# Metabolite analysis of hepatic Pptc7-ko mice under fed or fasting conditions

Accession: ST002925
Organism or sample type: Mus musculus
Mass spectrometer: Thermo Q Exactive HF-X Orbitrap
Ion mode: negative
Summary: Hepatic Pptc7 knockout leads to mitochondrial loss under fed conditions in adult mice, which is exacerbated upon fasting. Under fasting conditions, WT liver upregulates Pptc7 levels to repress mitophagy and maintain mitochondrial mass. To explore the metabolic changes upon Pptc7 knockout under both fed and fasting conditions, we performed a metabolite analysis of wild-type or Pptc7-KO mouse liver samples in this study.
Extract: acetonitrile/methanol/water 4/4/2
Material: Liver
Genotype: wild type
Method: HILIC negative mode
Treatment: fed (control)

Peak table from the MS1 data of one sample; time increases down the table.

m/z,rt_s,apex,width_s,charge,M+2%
91.0291,939,1.2e6,14,-,-
490.8017,940,2.4e6,313,-,-
352.8570,940,1.9e6,383,-,-
287.9112,940,1.0e6,372,-,-
470.8846,940,9.2e5,328,-,-
451.8744,940,8.8e5,334,-,-
84.9501,941,1.5e6,14,-,-
154.9658,941,7.6e5,13,-,-
433.8311,941,6.8e5,207,-,-
140.9852,942,1.1e6,8,-,-
172.9157,942,6.2e5,14,-,-
136.9349,943,5.5e5,13,-,-
140.9853,946,1.1e6,3,-,-
76.9689,947,1.0e6,27,-,-
120.0373,947,8.4e5,10,-,-
155.9460,948,1.8e6,447,-,-
173.1031,948,1.1e6,12,-,-
232.6926,948,6.7e5,10,-,-
550.7689,949,4.4e6,338,-,-
315.9267,949,2.9e6,518,-,-
413.8240,949,1.1e6,342,-,-
547.8627,949,1.1e6,324,-,-
141.1234,949,6.2e5,14,-,-
233.1526,949,5.7e5,15,-,-
173.0003,949,5.6e5,12,-,-
116.0244,950,1.2e6,342,-,-
288.9087,953,2.4e6,467,-,-
84.9501,953,1.4e6,8,-,-
88.0393,953,1.3e6,122,-,-
210.9310,954,4.4e6,476,-,-
366.8855,954,9.0e5,367,-,-
154.9663,957,7.6e5,15,-,-
172.9166,957,6.5e5,16,-,-
68.0131,957,5.2e5,72,-,-
140.9852,958,1.2e6,15,-,-
76.9689,958,1.0e6,9,-,-
91.0291,959,1.1e6,18,-,-
155.1245,961,9.6e5,3,-,-
84.9501,962,1.4e6,9,-,-
136.9349,962,6.0e5,13,-,-
173.1031,963,6.5e5,3,-,-
154.9642,966,6.9e5,7,-,-
115.0390,966,5.6e5,171,-,-
175.9534,966,6.7e5,488,-,-
155.0363,967,7.4e5,28,-,-
234.9284,968,1.7e6,453,-,-
295.9199,968,1.0e6,427,-,-
155.1244,969,9.9e5,4,-,-
154.9659,970,7.3e5,13,-,-
234.9827,970,6.2e5,213,-,-
274.8795,970,1.3e6,460,-,-
84.9501,971,1.3e6,3,-,-
136.9348,971,5.5e5,8,-,-
172.9146,973,5.9e5,6,-,-
141.1234,973,5.8e5,13,-,-
233.1526,973,5.4e5,13,-,-
76.9689,975,1.1e6,20,-,-
295.8871,975,8.3e5,331,-,-
294.8951,975,4.9e5,5,-,-
140.9852,977,1.1e6,10,-,-
114.9352,977,5.0e5,23,-,-
96.9685,978,9.7e5,9,-,-
172.9991,978,6.6e5,21,-,-
136.9348,980,5.7e5,17,-,-
84.9501,984,1.6e6,28,-,-
155.0361,985,7.6e5,16,-,-
154.9664,992,8.3e5,42,-,-
172.9167,993,6.6e5,42,-,-
393.9039,995,1.5e6,500,-,-
373.8638,995,1.3e6,267,-,-
511.8089,995,7.4e5,171,-,-
172.9138,995,5.2e5,10,-,-
172.9998,996,6.4e5,10,-,-
133.0132,997,9.5e5,75,-,-
431.8346,997,3.7e6,371,-,-
469.8851,997,3.4e6,424,-,-
510.8096,997,2.3e6,319,-,-
551.7685,997,2.1e6,306,-,-
155.1249,997,1.9e6,2,-,-
552.7664,997,1.7e6,308,-,-
173.1033,997,1.7e6,2,-,-
76.9689,997,9.8e5,11,-,-
233.1530,997,9.2e5,2,-,-
141.1236,997,9.1e5,2,-,-
155.0379,997,6.0e5,6,-,-
157.0050,998,2.4e6,529,-,-
136.9349,999,5.6e5,24,-,-
412.8244,999,3.5e6,359,-,-
491.8012,999,9.4e5,256,-,-
214.9679,1000,9.3e5,400,-,-
209.9335,1001,1.2e6,476,-,-
450.8429,1003,8.7e5,356,-,-
414.8210,1003,8.5e5,307,-,-
442.8663,1003,5.7e5,200,-,-
136.9902,1003,2.5e6,87,-,-
91.0291,1007,1.0e6,5,-,-
76.9689,1008,1.1e6,20,-,-
128.0343,1010,9.3e5,32,-,-
174.9606,1011,2.2e6,526,-,-
91.0291,1011,1.1e6,5,-,-
155.0375,1011,7.2e5,15,-,-
120.0373,1014,9.8e5,71,-,-
690.7105,1014,5.4e5,38,-,-
237.9499,1014,1.5e6,537,-,-
84.9501,1016,1.5e6,20,-,-
91.0291,1017,1.1e6,25,-,-
353.8566,1017,6.0e5,80,-,-
154.8749,1023,2.0e6,7,-,-
155.1247,1023,1.8e6,2,-,-
172.8087,1023,1.6e6,7,-,-
173.1030,1023,1.5e6,2,-,-
140.9067,1023,9.2e5,7,-,-
232.6925,1023,8.5e5,7,-,-
141.1234,1023,8.1e5,3,-,-
233.1527,1023,7.6e5,9,-,-
140.9852,1024,1.2e6,8,-,-
173.0006,1026,5.3e5,11,-,-
432.8318,1027,3.0e6,361,-,-
628.7461,1027,2.7e6,291,-,-
233.9776,1027,2.7e6,501,-,-
155.1247,1027,1.3e6,6,-,-
173.1031,1027,1.1e6,6,-,-
141.1234,1027,6.4e5,6,-,-
120.0373,1028,8.4e5,10,-,-
84.9501,1035,1.4e6,17,-,-
95.9791,1035,1.3e6,109,-,-
140.9852,1036,1.3e6,15,-,-
120.0372,1037,8.9e5,3,-,-
136.9349,1037,5.5e5,24,-,-
131.0816,1038,3.6e6,9,-,-
84.9501,1038,1.4e6,7,-,-
76.9681,1038,6.9e5,4,-,-
227.1007,1038,5.5e5,9,-,-
76.9689,1040,1.0e6,29,-,-
155.1282,1040,6.2e5,3,-,-
173.1072,1040,5.0e5,4,-,-
172.9147,1040,6.8e5,42,-,-
91.0291,1041,1.1e6,10,-,-
88.0393,1042,1.1e6,46,-,-
101.0233,1042,1.2e6,28,1,-
553.7653,1043,6.3e5,115,-,-
136.9348,1043,5.2e5,8,-,-
313.8976,1044,1.1e6,327,-,-
155.0378,1044,6.5e5,10,-,-
392.9068,1044,2.6e6,498,-,-
474.8403,1044,6.3e5,65,-,-
294.9419,1045,1.6e6,468,-,-
610.7897,1045,6.1e5,91,-,-
84.9501,1046,1.5e6,24,-,-
414.8742,1046,5.0e5,92,-,-
155.1248,1047,1.3e6,8,-,-
173.1032,1047,1.0e6,8,-,-
136.9348,1051,5.6e5,10,-,-
572.8052,1055,5.0e5,29,-,-
91.0291,1057,1.0e6,12,-,-
364.8889,1057,1.7e6,401,-,-
629.7457,1057,1.3e6,280,-,-
449.8454,1057,1.2e6,305,-,-
154.8750,1058,1.6e6,5,-,-
155.1246,1058,1.3e6,6,-,-
172.8088,1058,1.3e6,5,-,-
173.1030,1058,1.0e6,6,-,-
140.9068,1058,7.7e5,6,-,-
232.6926,1058,7.1e5,5,-,-
141.1235,1058,6.2e5,6,-,-
136.9902,1060,2.6e6,112,-,-
235.9206,1060,1.0e6,435,-,-
136.9349,1060,5.3e5,9,-,-
116.9274,1060,5.1e5,14,-,-
140.9852,1063,1.4e6,14,-,-
120.0373,1065,1.0e6,37,-,-
294.8878,1067,4.5e6,443,-,-
293.9449,1067,2.2e6,484,-,-
688.7129,1067,1.0e6,295,-,-
196.9017,1067,5.8e5,438,-,-
91.0291,1068,1.1e6,20,-,-
155.0376,1069,7.1e5,18,-,-
136.9349,1073,5.6e5,6,-,-
448.8458,1076,3.5e6,366,-,-
370.9222,1076,1.4e6,342,-,-
630.7440,1076,1.2e6,146,-,-
154.9666,1076,8.3e5,19,-,-
471.8820,1076,6.9e5,270,-,-
492.7988,1076,6.5e5,50,-,-
689.7129,1076,5.1e5,35,-,-
173.0002,1077,5.7e5,15,-,-
76.9689,1078,1.1e6,17,-,-
156.0041,1083,3.9e6,541,-,-
154.8752,1085,1.2e6,17,-,-
172.8091,1085,9.4e5,17,-,-
173.1031,1087,8.8e5,6,-,-
140.9069,1087,6.0e5,13,-,-
141.1234,1087,5.5e5,7,-,-
232.6928,1087,5.3e5,9,-,-
95.9791,1087,1.4e6,50,-,-
120.0373,1087,9.9e5,23,-,-
140.9852,1088,1.4e6,16,-,-
84.9501,1089,1.4e6,11,-,-
154.9671,1090,7.5e5,15,-,-
172.9977,1092,6.6e5,6,-,-
95.9791,1097,1.2e6,4,-,-
76.9689,1097,9.8e5,30,-,-
155.1247,1099,1.1e6,4,-,-
155.0354,1099,8.3e5,44,-,-
140.9852,1100,1.4e6,3,-,-
88.0393,1103,1.7e6,25,-,-
140.9852,1103,1.3e6,4,-,-
134.0462,1103,1.6e6,16,-,-
101.0233,1103,1.5e6,48,-,-
88.9869,1103,1.1e6,79,-,-
74.0236,1103,5.4e5,64,-,-
136.9349,1104,5.9e5,36,-,-
119.9459,1104,5.1e5,282,-,-
155.1247,1106,1.1e6,7,-,-
173.1031,1106,9.3e5,7,-,-
84.9501,1108,1.4e6,15,-,-
154.9668,1108,7.4e5,9,-,-
172.9171,1108,5.5e5,10,-,-
87.0077,1109,5.4e5,332,-,-
173.0000,1111,5.5e5,6,-,-
75.0077,1113,6.4e5,483,-,-
84.9501,1113,1.3e6,14,-,-
143.0201,1117,7.9e5,296,-,-
155.0372,1117,7.7e5,15,-,-
115.0390,1120,6.1e5,219,-,-
88.0393,1120,1.2e6,32,-,-
120.0373,1120,9.5e5,21,-,-
154.8755,1121,1.0e6,3,-,-
172.9148,1126,6.9e5,43,-,-
141.1233,1126,5.8e5,17,-,-
140.9852,1126,1.4e6,23,-,-
136.9349,1126,5.4e5,41,-,-
84.9501,1127,1.3e6,10,-,-
254.9607,1128,3.5e6,551,-,-
88.9869,1130,1.1e6,7,-,-
95.9791,1131,1.4e6,31,-,-
154.9664,1132,8.2e5,23,-,-
101.0233,1132,1.2e6,55,-,-
155.0351,1132,7.8e5,15,-,-
154.8756,1134,1.7e6,4,-,-
172.8095,1134,1.2e6,4,-,-
140.9072,1134,8.1e5,4,-,-
232.6936,1134,5.9e5,4,-,-
95.9791,1138,1.2e6,5,-,-
172.9967,1139,5.0e5,8,-,-
76.9689,1140,9.7e5,35,-,-
172.9169,1142,6.1e5,15,-,-
141.1235,1145,5.5e5,9,-,-
172.9993,1146,6.3e5,24,-,-
154.8754,1149,1.3e6,2,-,-
172.8094,1149,9.5e5,3,-,-
140.9072,1149,6.6e5,3,-,-
155.1282,1149,5.4e5,3,-,-
155.1243,1149,1.1e6,2,-,-
173.1027,1149,7.8e5,2,-,-
136.9902,1150,2.3e6,53,-,-
155.0366,1150,7.9e5,24,-,-
155.1248,1153,1.5e6,2,-,-
173.1032,1153,1.2e6,3,-,-
141.1235,1153,8.3e5,3,-,-
233.1529,1153,6.0e5,3,-,-
155.0370,1154,7.7e5,9,-,-
130.9563,1156,9.0e5,490,-,-
88.9870,1160,1.3e6,22,-,-
120.0373,1160,1.0e6,53,-,-
88.0393,1160,9.8e5,25,-,-
76.9689,1163,8.8e5,12,-,-
87.0077,1164,5.8e5,74,-,-
88.9870,1166,1.3e6,4,-,-
95.9791,1168,1.3e6,31,-,-
101.0233,1168,1.2e6,5,-,-
172.9989,1170,6.1e5,28,-,-
96.9765,1171,7.2e5,344,-,-
76.9689,1174,9.7e5,25,-,-
154.9651,1178,8.1e5,7,-,-
140.9074,1178,6.7e5,6,-,-
172.9158,1178,5.8e5,16,-,-
95.9791,1181,1.3e6,43,-,-
154.8757,1182,1.8e6,4,-,-
172.8097,1182,1.3e6,3,-,-
155.1242,1182,1.1e6,10,-,-
140.9076,1182,9.8e5,4,-,-
173.1026,1182,8.1e5,4,-,-
232.6939,1182,7.1e5,2,-,-
141.1229,1182,5.9e5,2,-,-
155.1282,1182,5.8e5,4,-,-
201.0248,1183,2.2e6,307,-,-
88.9869,1183,1.2e6,5,-,-
134.0462,1188,1.6e6,44,-,-
136.9902,1188,2.2e6,8,-,-
84.9501,1188,1.2e6,50,-,-
232.6939,1191,5.0e5,4,-,-
154.9658,1193,8.0e5,20,-,-
155.0374,1196,7.2e5,8,-,-
173.0002,1196,5.2e5,8,-,-
134.0462,1196,1.9e6,13,1,-
136.9902,1197,2.3e6,41,-,-
120.0373,1197,1.0e6,6,-,-
140.9853,1199,1.4e6,28,-,-
172.9159,1199,5.7e5,20,-,-
88.9870,1201,1.2e6,18,-,-
120.0373,1201,8.1e5,5,-,-
155.0352,1203,7.2e5,10,-,-
172.9975,1203,5.3e5,18,-,-
76.9689,1206,8.0e5,6,-,-
134.0462,1207,1.2e6,2,1,-
140.9076,1207,6.9e5,3,-,-
155.1279,1207,5.4e5,3,-,-
99.0053,1209,9.2e5,278,-,-
76.9689,1210,7.7e5,4,-,-
140.9853,1211,1.2e6,8,-,-
172.9158,1211,5.5e5,18,-,-
134.0462,1211,1.9e6,4,-,-
120.0373,1212,9.4e5,10,-,-
101.0234,1212,1.3e6,56,-,-
134.0462,1213,2.1e6,2,-,-
155.0350,1213,7.5e5,15,-,-
154.9657,1214,8.2e5,13,-,-
120.0373,1217,8.3e5,6,-,-
172.9980,1219,5.3e5,29,-,-
88.9870,1220,1.4e6,23,-,-
76.9689,1220,8.2e5,24,-,-
140.9853,1223,1.2e6,9,-,-
154.8760,1226,1.7e6,10,-,-
172.8100,1226,1.2e6,10,-,-
155.1280,1226,7.7e5,10,-,-
232.6944,1226,5.9e5,13,-,-
140.9853,1227,1.3e6,11,-,-
154.9657,1227,7.9e5,24,-,-
172.9156,1227,5.5e5,25,-,-
120.0373,1230,9.9e5,13,-,-
95.9791,1231,1.4e6,26,-,-
84.9501,1231,1.2e6,23,-,-
154.9670,1231,6.6e5,3,-,-
88.0393,1233,1.2e6,50,-,-
155.1239,1233,9.6e5,11,-,-
173.1022,1233,6.5e5,11,-,-
156.9899,1235,3.9e6,457,-,-
134.0463,1235,3.9e6,31,1,-
88.0393,1235,1.4e6,3,-,-
166.0170,1235,8.1e5,31,-,-
101.0234,1236,1.5e6,21,-,-
112.9845,1236,8.1e5,175,-,-
74.0237,1236,5.8e5,139,-,-
75.0077,1237,6.3e5,72,-,-
76.9688,1238,8.0e5,5,-,-
120.0373,1238,8.8e5,7,-,-
88.9870,1239,1.3e6,9,-,-
155.0374,1239,6.5e5,3,-,-
88.0393,1240,1.4e6,4,-,-
124.0063,1240,5.6e5,32,-,-
140.9853,1242,1.2e6,9,-,-
76.9689,1244,7.4e5,5,-,-
120.0373,1244,9.4e5,17,-,-
95.9791,1245,1.3e6,45,-,-
101.0234,1249,1.4e6,2,1,-
88.0393,1249,1.1e6,6,-,-
76.9689,1250,8.7e5,25,-,-
136.9902,1250,2.2e6,74,-,-
101.0234,1251,1.3e6,26,1,-
155.0373,1255,7.2e5,11,-,-
154.9642,1256,6.7e5,3,-,-
129.0547,1258,4.9e5,29,-,-
172.8100,1259,1.3e6,3,-,-
140.9853,1259,1.3e6,18,-,-
140.9076,1259,1.1e6,2,-,-
154.9663,1259,7.8e5,18,-,-
155.1279,1259,7.5e5,4,-,-
172.9160,1259,5.3e5,14,-,-
232.6945,1260,7.4e5,4,-,-
173.1021,1260,7.3e5,2,-,-
116.0244,1261,1.2e6,11,-,-
84.9501,1262,1.4e6,25,-,-
120.0372,1263,8.9e5,3,-,-
155.0355,1263,7.3e5,15,-,-
172.9987,1263,5.6e5,22,-,-
140.9853,1267,1.2e6,7,-,-
120.0373,1267,8.3e5,5,-,-
154.9665,1267,6.8e5,11,-,-
114.9352,1268,8.5e5,12,-,-
120.0373,1270,9.5e5,6,-,-
155.0376,1271,6.0e5,5,-,-
141.1229,1272,6.7e5,10,-,-
143.0202,1272,7.4e5,102,-,-
114.9352,1273,1.0e6,3,-,-
123.9010,1273,8.6e5,37,-,-
154.8759,1274,2.1e6,13,-,-
140.9076,1274,1.4e6,13,-,-
146.8497,1274,6.5e5,11,-,-
141.1265,1274,5.9e5,4,-,-
114.9353,1276,1.0e6,5,-,-
84.9501,1277,1.3e6,7,-,-
155.1241,1278,1.3e6,16,-,-
141.1232,1278,9.2e5,7,-,-
76.9689,1278,7.5e5,18,-,-
147.0790,1278,5.1e5,11,-,-
134.0462,1278,1.8e6,18,-,-
124.0006,1279,8.4e5,25,-,-
128.0343,1282,1.1e6,67,-,-
88.0393,1282,1.0e6,19,-,-
